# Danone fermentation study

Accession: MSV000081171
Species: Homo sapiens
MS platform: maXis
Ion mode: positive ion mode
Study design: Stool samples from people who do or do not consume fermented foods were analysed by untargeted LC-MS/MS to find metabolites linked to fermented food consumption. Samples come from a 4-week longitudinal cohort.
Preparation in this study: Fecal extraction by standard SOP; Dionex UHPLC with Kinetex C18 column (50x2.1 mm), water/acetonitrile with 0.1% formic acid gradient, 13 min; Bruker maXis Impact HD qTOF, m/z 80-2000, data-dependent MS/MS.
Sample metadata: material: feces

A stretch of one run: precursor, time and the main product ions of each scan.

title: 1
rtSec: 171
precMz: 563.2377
mz_array: [563.237, 319.106, 245.069, 263.078, 301.095, 227.058, 337.108, 320.107, 181.048, 246.072]
intensity_array: [100, 82, 38, 29, 29, 25, 15, 11, 7, 7]

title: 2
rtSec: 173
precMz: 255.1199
mz_array: [255.120, 174.858, 243.071, 115.021, 238.185, 208.101, 153.088, 197.008, 158.078, 174.134]
intensity_array: [100, 12, 11, 11, 10, 10, 9, 9, 9, 9]

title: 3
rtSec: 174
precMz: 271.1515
mz_array: [271.151, 95.086, 239.007, 99.086, 182.993, 149.060, 155.061, 137.012, 184.051, 192.113]
intensity_array: [100, 8, 8, 7, 6, 6, 6, 6, 5, 5]

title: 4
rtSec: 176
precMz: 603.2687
mz_array: [415.164, 263.080, 245.070, 416.167, 227.059, 433.176, 209.048, 264.083]
intensity_array: [100, 43, 35, 19, 16, 6, 4, 4]

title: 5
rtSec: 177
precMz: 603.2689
mz_array: [415.164, 263.080, 245.069, 416.166, 227.059, 209.048, 433.174, 417.170]
intensity_array: [100, 39, 35, 19, 13, 6, 5, 4]

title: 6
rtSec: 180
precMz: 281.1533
mz_array: [107.049, 268.096, 281.151, 133.065, 147.082, 187.112, 177.006, 185.045, 121.064, 108.054]
intensity_array: [100, 71, 51, 50, 32, 23, 21, 20, 11, 9]

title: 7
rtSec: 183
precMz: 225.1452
mz_array: [225.147, 207.137, 121.102, 81.071, 107.087, 198.071, 143.956, 183.085, 191.123, 151.077]
intensity_array: [100, 25, 14, 12, 12, 10, 9, 9, 9, 8]

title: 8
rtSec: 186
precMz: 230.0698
mz_array: [230.070, 105.033, 215.022, 197.012, 149.059, 179.002, 150.062, 225.064, 106.036, 160.991]
intensity_array: [100, 65, 41, 29, 17, 15, 11, 10, 9, 8]

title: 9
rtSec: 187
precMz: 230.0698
mz_array: [230.071, 105.033, 215.021, 197.012, 149.060, 179.002, 150.063, 163.027, 181.038, 207.053]
intensity_array: [100, 63, 43, 26, 21, 19, 16, 14, 9, 8]

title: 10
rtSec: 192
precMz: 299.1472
mz_array: [299.145, 152.041, 211.069, 115.961, 133.097, 247.066, 279.139, 107.048, 297.163, 161.099]
intensity_array: [100, 19, 14, 13, 12, 11, 11, 11, 10, 10]

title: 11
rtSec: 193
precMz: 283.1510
mz_array: [283.149, 223.132, 265.146, 205.120, 230.069, 249.105, 81.076, 183.058, 152.058, 271.055]
intensity_array: [100, 21, 15, 12, 10, 9, 8, 8, 7, 7]

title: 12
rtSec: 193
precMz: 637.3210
mz_array: [637.322, 343.167, 344.173, 323.145, 469.257, 345.180, 324.150, 337.105, 285.157, 429.141]
intensity_array: [100, 50, 45, 41, 30, 25, 17, 17, 12, 12]

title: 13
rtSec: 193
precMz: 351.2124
mz_array: [351.214, 349.164, 349.199, 133.105, 251.135, 293.120, 319.160, 167.069, 210.076, 331.256]
intensity_array: [100, 15, 7, 5, 3, 3, 3, 3, 3, 3]

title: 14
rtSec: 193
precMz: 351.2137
mz_array: [351.214, 333.200, 165.089, 235.088, 349.163, 313.210, 317.173, 228.099, 181.079, 233.122]
intensity_array: [100, 8, 5, 5, 5, 4, 4, 3, 3, 3]

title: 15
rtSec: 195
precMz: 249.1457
mz_array: [249.146, 232.126, 181.067, 224.091, 201.098, 216.085, 187.034, 189.079, 109.100, 123.117]
intensity_array: [100, 12, 9, 8, 7, 7, 7, 6, 6, 6]

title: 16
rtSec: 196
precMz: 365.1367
mz_array: [365.138, 363.170, 251.121, 347.182, 349.195, 247.089, 265.090, 167.035, 215.022, 289.141]
intensity_array: [100, 5, 4, 4, 3, 3, 3, 2, 2, 2]

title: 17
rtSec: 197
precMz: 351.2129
mz_array: [351.213, 349.169, 235.095, 293.130, 255.135, 251.120, 333.204, 167.187, 300.703, 307.145]
intensity_array: [100, 9, 7, 5, 4, 4, 4, 3, 3, 3]

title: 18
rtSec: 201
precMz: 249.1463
mz_array: [249.146, 173.096, 150.101, 217.031, 181.132, 100.025, 160.038, 175.109, 211.062, 107.085]
intensity_array: [100, 9, 8, 7, 7, 7, 7, 7, 6, 6]

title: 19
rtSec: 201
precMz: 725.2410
mz_array: [725.243, 483.200, 180.106, 462.236, 399.105, 383.146, 723.376, 225.122, 325.151, 597.155]
intensity_array: [100, 9, 5, 5, 5, 5, 5, 4, 4, 4]

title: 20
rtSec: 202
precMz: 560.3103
mz_array: [560.310, 233.081, 337.106, 133.081, 558.322, 277.092, 557.844, 89.060, 177.109, 149.056]
intensity_array: [100, 15, 13, 10, 9, 8, 8, 8, 6, 6]

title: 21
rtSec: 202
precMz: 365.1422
mz_array: [363.172, 363.214, 105.030, 259.138, 260.183, 302.225, 195.140, 210.104, 124.077, 272.160]
intensity_array: [100, 42, 34, 33, 33, 26, 26, 26, 25, 24]

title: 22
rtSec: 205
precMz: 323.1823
mz_array: [323.183, 321.134, 321.173, 123.040, 237.082, 292.116, 244.118, 300.886, 176.076, 220.006]
intensity_array: [100, 28, 28, 11, 11, 11, 10, 9, 8, 7]

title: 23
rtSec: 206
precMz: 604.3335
mz_array: [604.340, 133.084, 601.851, 602.365, 337.107, 518.254, 245.011, 188.113, 316.989, 485.042]
intensity_array: [100, 24, 23, 19, 13, 11, 11, 10, 10, 9]

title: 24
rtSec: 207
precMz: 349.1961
mz_array: [349.199, 105.032, 207.139, 295.150, 157.099, 107.050, 275.199, 256.140, 191.071, 289.175]
intensity_array: [100, 8, 7, 6, 6, 6, 6, 6, 5, 5]

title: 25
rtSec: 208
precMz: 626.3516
mz_array: [626.351, 593.329, 468.240, 594.336, 344.174, 624.368, 595.340, 623.843, 469.277, 345.176]
intensity_array: [100, 39, 36, 32, 30, 26, 15, 13, 12, 11]

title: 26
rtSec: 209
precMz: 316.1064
mz_array: [149.060, 107.049, 133.064, 105.033, 150.064, 177.091, 191.104, 316.108]
intensity_array: [100, 31, 25, 7, 7, 7, 5, 4]

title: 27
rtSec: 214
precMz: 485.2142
mz_array: [483.241, 206.778, 482.247, 183.139, 261.111, 188.096, 232.062, 396.196, 273.108, 367.133]
intensity_array: [100, 59, 53, 47, 43, 42, 41, 39, 37, 35]

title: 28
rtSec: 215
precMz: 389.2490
mz_array: [389.250, 217.080, 387.234, 218.084, 369.148, 145.098, 387.173, 149.025, 310.174, 291.131]
intensity_array: [100, 56, 31, 10, 7, 7, 6, 6, 6, 5]

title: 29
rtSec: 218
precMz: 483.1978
mz_array: [483.202, 481.230, 481.271, 387.136, 170.072, 464.272, 131.001, 121.058, 408.164, 237.162]
intensity_array: [100, 17, 12, 9, 9, 8, 8, 7, 6, 6]

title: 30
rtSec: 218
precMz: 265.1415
mz_array: [265.139, 221.092, 189.052, 112.002, 129.038, 87.044, 177.002, 145.031, 249.144, 247.048]
intensity_array: [100, 12, 11, 10, 10, 10, 10, 9, 9, 9]

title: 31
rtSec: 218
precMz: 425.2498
mz_array: [425.255, 423.225, 180.990, 295.789, 349.177, 418.157, 151.071, 312.117, 99.047, 143.111]
intensity_array: [100, 50, 14, 13, 11, 11, 10, 10, 10, 10]

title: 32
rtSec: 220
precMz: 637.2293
mz_array: [637.220, 337.104, 468.251, 335.181, 440.148, 365.128, 323.188, 476.254, 635.351, 428.204]
intensity_array: [100, 32, 30, 24, 23, 16, 16, 16, 14, 12]

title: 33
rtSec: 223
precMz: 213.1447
mz_array: [213.145, 150.063, 130.085, 105.036, 178.092, 134.103, 194.074, 106.036, 195.139, 78.916]
intensity_array: [100, 25, 16, 16, 8, 8, 8, 7, 7, 7]

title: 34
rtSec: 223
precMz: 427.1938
mz_array: [427.190, 425.233, 209.073, 337.104, 425.176, 218.069, 355.062, 241.119, 250.073, 137.064]
intensity_array: [100, 20, 9, 9, 8, 7, 7, 7, 6, 6]

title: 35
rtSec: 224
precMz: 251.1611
mz_array: [251.160, 153.057, 193.124, 184.998, 223.209, 204.085, 209.072, 209.119, 212.017, 175.155]
intensity_array: [100, 16, 13, 11, 11, 10, 9, 9, 8, 8]

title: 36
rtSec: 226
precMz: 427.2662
mz_array: [427.266, 425.217, 425.251, 425.183, 409.255, 409.231, 209.077, 119.089, 411.251, 301.190]
intensity_array: [100, 24, 15, 10, 8, 6, 5, 5, 5, 5]

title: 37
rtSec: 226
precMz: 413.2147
mz_array: [413.212, 411.172, 411.276, 411.228, 362.431, 411.134, 282.080, 269.061, 359.192, 379.210]
intensity_array: [100, 13, 9, 7, 7, 6, 6, 6, 5, 5]

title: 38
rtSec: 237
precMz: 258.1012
mz_array: [258.100, 215.023, 164.078, 163.075, 197.013, 197.083, 206.085, 105.035, 178.998, 160.989]
intensity_array: [100, 63, 27, 27, 22, 19, 13, 13, 9, 7]

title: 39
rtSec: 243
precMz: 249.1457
mz_array: [249.148, 215.020, 156.977, 169.092, 200.088, 121.099, 208.126, 219.068, 203.029, 117.069]
intensity_array: [100, 14, 12, 12, 11, 10, 9, 9, 8, 8]

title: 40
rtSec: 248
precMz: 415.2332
mz_array: [415.229, 189.111, 125.098, 395.219, 171.104, 227.129, 126.101, 120.990, 261.107, 225.086]
intensity_array: [100, 27, 24, 15, 13, 12, 10, 9, 9, 9]

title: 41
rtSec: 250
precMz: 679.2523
mz_array: [365.138, 337.104, 366.142, 338.108, 628.284, 243.099, 314.193, 363.174, 592.919, 353.230]
intensity_array: [100, 95, 36, 25, 7, 7, 6, 6, 6, 6]

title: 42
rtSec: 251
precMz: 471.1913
mz_array: [471.191, 245.072, 263.078, 301.101, 213.109, 245.143, 227.060, 469.247, 319.107, 125.099]
intensity_array: [100, 34, 29, 12, 12, 12, 11, 10, 10, 8]

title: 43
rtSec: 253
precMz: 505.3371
mz_array: [505.336, 503.299, 503.255, 471.255, 227.123, 469.179, 245.141, 261.110, 257.134, 391.177]
intensity_array: [100, 14, 10, 7, 6, 5, 5, 5, 5, 4]

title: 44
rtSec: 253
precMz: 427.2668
mz_array: [427.270, 425.220, 407.239, 279.090, 411.285, 267.070, 157.089, 232.060, 135.120, 167.069]
intensity_array: [100, 41, 6, 6, 6, 6, 6, 5, 5, 4]

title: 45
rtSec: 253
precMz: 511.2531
mz_array: [511.251, 509.267, 349.171, 109.066, 267.117, 83.050, 205.056, 299.123, 245.140, 247.096]
intensity_array: [100, 20, 14, 10, 9, 8, 8, 8, 8, 8]

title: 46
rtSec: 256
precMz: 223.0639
mz_array: [223.065, 209.011, 202.110, 195.174, 198.060, 119.052, 191.002, 122.065, 123.064, 193.100]
intensity_array: [100, 83, 51, 50, 42, 40, 38, 36, 36, 36]

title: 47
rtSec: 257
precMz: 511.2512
mz_array: [511.255, 509.270, 509.242, 388.206, 185.088, 508.236, 385.180, 386.188, 299.129, 153.062]
intensity_array: [100, 17, 16, 11, 9, 9, 8, 8, 8, 7]

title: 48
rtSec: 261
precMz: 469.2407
mz_array: [469.237, 467.238, 142.950, 261.113, 466.256, 369.808, 381.193, 446.145, 219.053, 205.087]
intensity_array: [100, 29, 12, 10, 10, 8, 8, 8, 7, 7]

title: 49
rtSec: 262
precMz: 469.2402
mz_array: [469.242, 261.113, 467.219, 233.074, 281.129, 289.097, 211.087, 352.125, 171.111, 227.128]
intensity_array: [100, 25, 23, 14, 11, 10, 10, 10, 9, 9]

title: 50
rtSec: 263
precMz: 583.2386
mz_array: [583.240, 337.097, 581.318, 523.219, 463.196, 524.219, 143.085, 245.070, 311.044, 456.307]
intensity_array: [100, 21, 20, 18, 17, 15, 12, 12, 11, 11]

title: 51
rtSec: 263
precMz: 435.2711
mz_array: [435.270, 433.253, 433.222, 415.318, 385.189, 219.103, 311.072, 159.088, 111.079, 283.139]
intensity_array: [100, 25, 22, 7, 7, 7, 7, 6, 6, 6]

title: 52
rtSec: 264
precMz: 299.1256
mz_array: [299.128, 279.229, 282.284, 93.069, 244.226, 279.149, 297.159, 223.088, 281.205, 99.043]
intensity_array: [100, 14, 10, 9, 8, 8, 8, 8, 8, 7]

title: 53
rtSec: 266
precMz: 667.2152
mz_array: [353.098, 337.103, 354.099, 338.104, 355.107]
intensity_array: [100, 53, 26, 16, 4]

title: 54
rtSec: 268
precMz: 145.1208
mz_array: [145.121, 103.075, 83.085, 84.960, 97.064, 89.059, 123.962, 121.970]
intensity_array: [100, 16, 11, 11, 8, 7, 5, 5]

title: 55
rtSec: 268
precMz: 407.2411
mz_array: [407.237, 405.198, 365.154, 353.685, 235.127, 233.079, 177.098, 218.077, 267.127, 165.023]
intensity_array: [100, 18, 12, 9, 8, 8, 8, 8, 7, 7]

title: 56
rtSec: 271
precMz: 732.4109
mz_array: [466.205, 222.186, 82.042, 143.084, 337.703, 392.228, 666.343, 573.633, 314.207, 153.077]
intensity_array: [100, 91, 70, 70, 63, 61, 61, 60, 57, 53]

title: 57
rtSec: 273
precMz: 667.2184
mz_array: [353.103, 337.107, 338.112, 354.099, 550.229, 609.264, 365.145, 429.180, 410.119, 665.430]
intensity_array: [100, 90, 26, 20, 17, 13, 11, 10, 9, 9]

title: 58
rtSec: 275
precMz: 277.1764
mz_array: [277.177, 275.273, 83.077, 260.105, 181.027, 141.089, 264.868, 80.045, 106.035, 184.075]
intensity_array: [100, 10, 7, 6, 6, 6, 6, 6, 6, 5]

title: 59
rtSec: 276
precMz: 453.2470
mz_array: [453.244, 451.257, 414.297, 109.104, 326.179, 437.228, 227.135, 451.196, 284.128, 293.180]
intensity_array: [100, 29, 6, 5, 5, 5, 5, 5, 4, 4]

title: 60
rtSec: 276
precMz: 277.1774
mz_array: [277.180, 275.281, 251.084, 163.115, 263.952, 79.050, 240.188, 224.032, 136.083, 228.062]
intensity_array: [100, 25, 9, 8, 6, 6, 5, 5, 5, 5]

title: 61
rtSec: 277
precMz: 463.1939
mz_array: [463.192, 461.258, 461.301, 95.050, 447.269, 427.249, 262.119, 261.111, 348.103, 416.217]
intensity_array: [100, 14, 9, 7, 7, 6, 6, 5, 5, 5]

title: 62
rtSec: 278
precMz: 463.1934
mz_array: [463.192, 461.260, 461.211, 408.303, 461.136, 334.405, 410.995, 350.657, 325.349, 347.104]
intensity_array: [100, 17, 15, 8, 8, 8, 8, 7, 7, 7]

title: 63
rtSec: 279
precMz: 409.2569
mz_array: [409.255, 407.243, 407.204, 387.188, 231.077, 273.100, 149.061, 117.089, 169.054, 334.184]
intensity_array: [100, 13, 9, 4, 4, 3, 3, 3, 3, 3]

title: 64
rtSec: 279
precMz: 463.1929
mz_array: [463.196, 443.258, 243.084, 362.275, 461.317, 147.127, 444.268, 284.173, 175.036, 251.196]
intensity_array: [100, 11, 10, 9, 8, 8, 8, 7, 7, 7]

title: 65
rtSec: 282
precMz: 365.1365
mz_array: [365.135, 363.174, 363.220, 243.089, 197.016, 251.126, 356.694, 291.196, 85.095, 225.109]
intensity_array: [100, 6, 5, 5, 4, 4, 3, 3, 3, 3]

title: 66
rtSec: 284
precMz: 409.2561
mz_array: [409.255, 407.242, 407.307, 407.206, 356.130, 379.132, 383.162, 123.048, 171.043, 257.325]
intensity_array: [100, 16, 6, 6, 4, 4, 4, 3, 3, 3]

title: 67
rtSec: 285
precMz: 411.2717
mz_array: [409.257, 411.272, 101.071, 409.118, 409.170, 394.221, 394.271, 219.150, 211.100, 182.039]
intensity_array: [100, 74, 14, 11, 10, 9, 8, 8, 8, 7]

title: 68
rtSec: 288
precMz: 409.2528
mz_array: [409.256, 407.239, 407.280, 359.229, 277.127, 179.105, 85.060, 202.105, 306.973, 145.104]
intensity_array: [100, 8, 4, 3, 3, 3, 3, 3, 3, 3]

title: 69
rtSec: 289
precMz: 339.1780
mz_array: [337.105, 339.179]
intensity_array: [100, 13]

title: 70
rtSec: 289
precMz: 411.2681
mz_array: [411.273, 409.255, 269.135, 263.074, 233.153, 83.049, 165.126, 201.041, 109.104, 165.976]
intensity_array: [100, 78, 9, 8, 7, 7, 6, 6, 5, 5]

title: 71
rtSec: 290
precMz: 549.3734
mz_array: [337.107, 547.378, 547.295, 549.373, 503.320, 338.108, 531.373, 261.110, 233.079, 339.109]
intensity_array: [100, 82, 30, 21, 19, 18, 18, 16, 16, 15]

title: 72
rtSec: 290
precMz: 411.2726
mz_array: [409.253, 409.219, 321.230, 269.137, 223.114, 192.075, 267.099, 377.167, 197.003, 385.174]
intensity_array: [100, 18, 14, 12, 8, 6, 6, 6, 5, 5]

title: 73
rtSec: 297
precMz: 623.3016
mz_array: [623.305, 621.417, 621.361, 227.128, 437.218, 243.128, 288.088, 337.104, 415.233, 182.098]
intensity_array: [100, 77, 20, 13, 12, 9, 7, 7, 7, 6]

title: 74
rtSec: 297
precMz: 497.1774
mz_array: [497.181, 233.078, 495.290, 277.059, 177.080, 161.133, 494.271, 261.108, 278.071, 464.363]
intensity_array: [100, 11, 8, 5, 4, 4, 4, 4, 4, 4]

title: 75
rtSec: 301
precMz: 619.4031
mz_array: [619.402, 617.354, 397.232, 337.117, 267.235, 407.191, 305.166, 429.247, 581.316, 345.124]
intensity_array: [100, 21, 19, 14, 13, 13, 12, 10, 10, 10]

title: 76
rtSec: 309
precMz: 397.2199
mz_array: [397.220, 351.183, 395.125, 395.241, 353.201, 83.016, 121.103, 261.209, 297.212, 395.164]
intensity_array: [100, 14, 11, 10, 7, 6, 6, 6, 6, 6]

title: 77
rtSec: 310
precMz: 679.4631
mz_array: [679.461, 365.135, 337.107, 366.139, 338.107, 677.442, 677.304, 367.211, 676.396, 151.070]
intensity_array: [100, 39, 19, 11, 8, 4, 3, 2, 2, 2]

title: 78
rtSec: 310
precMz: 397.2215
mz_array: [397.222, 231.065, 338.103, 337.103, 395.235, 206.034, 359.221, 395.080, 125.134, 79.054]
intensity_array: [100, 14, 13, 12, 11, 10, 10, 10, 10, 9]

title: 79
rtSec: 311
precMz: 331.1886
mz_array: [149.060, 331.185, 329.175, 295.232, 155.110, 294.237, 105.034, 315.353, 151.108, 177.130]
intensity_array: [100, 58, 20, 18, 13, 11, 10, 10, 10, 9]

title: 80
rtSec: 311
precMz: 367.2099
mz_array: [365.136, 367.208, 365.233, 127.112, 147.076, 243.096, 161.137]
intensity_array: [100, 20, 19, 6, 4, 3, 3]

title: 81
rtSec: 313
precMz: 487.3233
mz_array: [487.324, 274.155, 421.226, 289.136, 449.326, 485.257, 485.323, 334.097, 252.909, 173.121]
intensity_array: [100, 13, 12, 11, 10, 10, 10, 10, 9, 9]

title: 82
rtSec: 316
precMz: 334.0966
mz_array: [149.060, 334.097, 150.063, 105.034, 215.023, 197.012]
intensity_array: [100, 20, 13, 12, 5, 4]

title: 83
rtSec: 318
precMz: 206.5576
mz_array: [105.032, 197.012, 179.000, 195.048, 165.114, 150.983, 77.041, 204.967, 204.052, 168.996]
intensity_array: [100, 41, 30, 22, 18, 14, 11, 10, 9, 7]

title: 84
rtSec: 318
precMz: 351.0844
mz_array: [149.059, 351.080, 349.249, 151.066, 349.194, 215.033, 150.063, 191.145, 139.073, 280.092]
intensity_array: [100, 64, 7, 5, 5, 5, 5, 4, 4, 4]

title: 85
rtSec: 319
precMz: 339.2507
mz_array: [337.104, 339.250]
intensity_array: [100, 10]

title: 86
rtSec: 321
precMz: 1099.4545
mz_array: [1099.455, 1039.423, 919.401, 337.074, 979.412, 1040.438, 920.380, 257.134, 317.201, 131.083]
intensity_array: [100, 14, 13, 8, 8, 8, 7, 6, 6, 6]

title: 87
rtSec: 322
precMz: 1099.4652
mz_array: [1099.459, 1039.438, 799.349, 859.406, 337.117, 859.362, 919.391, 1040.455, 979.418, 239.143]
intensity_array: [100, 16, 8, 8, 8, 8, 7, 7, 7, 6]

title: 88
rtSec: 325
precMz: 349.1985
mz_array: [349.198, 165.053, 149.057, 233.081, 87.044, 331.126, 347.215, 197.013, 288.133, 97.072]
intensity_array: [100, 11, 10, 7, 7, 7, 6, 6, 6, 6]

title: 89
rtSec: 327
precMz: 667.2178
mz_array: [337.106, 373.229, 338.101, 339.250, 353.103, 339.114, 665.455, 391.232, 233.075, 321.210]
intensity_array: [100, 30, 19, 18, 15, 11, 10, 10, 9, 8]

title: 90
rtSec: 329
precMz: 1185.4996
mz_array: [1185.496, 945.405, 1125.468, 1065.463, 1126.498, 1005.422, 443.268, 158.971, 187.110, 563.306]
intensity_array: [100, 17, 15, 13, 10, 10, 9, 8, 8, 8]

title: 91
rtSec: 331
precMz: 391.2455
mz_array: [391.245, 112.115, 208.112, 147.113, 212.092, 121.102, 195.066, 362.682, 389.224, 268.235]
intensity_array: [100, 1, 1, 1, 1, 1, 1, 1, 1, 1]

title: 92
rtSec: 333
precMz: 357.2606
mz_array: [357.260, 163.075, 355.266, 247.094, 313.217, 136.118, 263.229, 334.126, 121.061, 316.889]
intensity_array: [100, 12, 7, 6, 5, 5, 5, 5, 5, 5]

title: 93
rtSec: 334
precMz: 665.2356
mz_array: [351.120, 337.103, 352.123, 338.110, 663.413, 353.118, 351.056, 463.235]
intensity_array: [100, 46, 10, 5, 5, 4, 3, 3]

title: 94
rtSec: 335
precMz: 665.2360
mz_array: [337.103, 351.121, 338.108, 352.122, 353.127, 663.425, 365.132, 335.216]
intensity_array: [100, 100, 24, 19, 6, 4, 3, 3]

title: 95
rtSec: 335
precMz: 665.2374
mz_array: [351.120, 337.104, 352.127, 338.108, 663.431, 351.040, 353.124]
intensity_array: [100, 81, 33, 24, 8, 5, 4]

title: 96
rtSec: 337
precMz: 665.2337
mz_array: [351.121, 337.105, 663.432, 352.121, 339.111, 338.105, 391.245, 227.114, 333.209, 357.143]
intensity_array: [100, 96, 40, 20, 11, 10, 8, 7, 7, 7]

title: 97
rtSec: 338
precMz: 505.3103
mz_array: [505.316, 503.343, 259.092, 351.178, 503.154, 503.213, 121.031, 502.296, 309.167, 227.125]
intensity_array: [100, 16, 14, 14, 12, 9, 9, 9, 8, 7]

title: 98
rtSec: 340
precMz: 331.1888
mz_array: [331.186, 149.061, 165.132, 307.162, 289.152, 84.091, 329.259, 93.071, 247.085, 152.973]
intensity_array: [100, 8, 6, 5, 5, 4, 4, 4, 3, 3]

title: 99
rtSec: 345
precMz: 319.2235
mz_array: [319.221, 301.218, 81.077, 317.213, 286.072, 317.173, 315.319, 89.022, 297.187, 316.301]
intensity_array: [100, 25, 11, 11, 9, 9, 8, 8, 8, 8]

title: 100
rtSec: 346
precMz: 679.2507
mz_array: [337.104, 365.135, 338.108, 366.138, 339.106]
intensity_array: [100, 67, 22, 15, 3]
